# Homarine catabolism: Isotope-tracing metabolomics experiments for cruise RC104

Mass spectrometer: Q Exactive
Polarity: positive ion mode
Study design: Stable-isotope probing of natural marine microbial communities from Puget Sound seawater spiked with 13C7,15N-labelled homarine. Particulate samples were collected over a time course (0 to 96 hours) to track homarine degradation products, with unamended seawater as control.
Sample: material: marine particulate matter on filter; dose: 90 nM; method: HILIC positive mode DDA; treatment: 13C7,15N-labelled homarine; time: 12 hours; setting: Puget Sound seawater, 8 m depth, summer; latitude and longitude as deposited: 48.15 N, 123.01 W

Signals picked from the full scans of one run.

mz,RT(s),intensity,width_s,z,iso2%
252.0829,743,5.3e4,21,-,-
211.0564,743,4.8e4,23,-,-
238.0451,743,4.7e4,17,-,-
308.0403,743,3.3e4,24,-,-
171.0764,743,3.1e4,21,-,-
107.0658,743,3.1e4,20,-,-
106.0688,743,2.8e4,23,-,-
234.0771,743,2.7e4,21,-,-
161.1285,743,2.7e4,27,-,-
233.0477,743,2.6e4,23,-,-
339.0650,743,2.4e4,18,-,-
308.1161,743,2.3e4,17,-,-
168.0784,743,2.2e4,30,-,-
87.0487,743,2.2e4,21,-,-
87.0550,743,2.0e4,20,-,-
103.0523,743,1.8e4,13,-,-
323.0967,743,1.2e4,13,-,-
117.0661,743,1.1e4,43,-,-
338.1821,743,1.1e4,14,-,-
118.0614,743,1.0e4,13,-,-
345.0785,743,9.6e3,14,-,-
216.0732,743,9.5e3,15,-,-
296.1604,743,8.4e3,7,-,-
334.0575,743,8.2e3,14,-,-
182.0775,743,7.7e3,26,-,-
357.0264,743,7.6e3,15,-,-
368.0078,743,6.8e3,17,-,-
146.9804,744,6.9e4,331,-,-
192.0244,744,6.8e4,23,1,-
233.0384,744,5.6e4,26,-,-
85.0420,744,5.1e4,20,-,-
268.0604,744,4.6e4,23,-,-
333.0605,744,4.4e4,17,-,-
317.0830,744,3.4e4,17,-,-
135.0604,744,2.8e4,18,-,-
134.0571,744,2.5e4,20,-,-
88.0521,744,2.5e4,20,-,-
232.0508,744,2.4e4,21,-,-
247.9818,744,2.2e4,27,-,-
232.0043,744,2.1e4,27,-,-
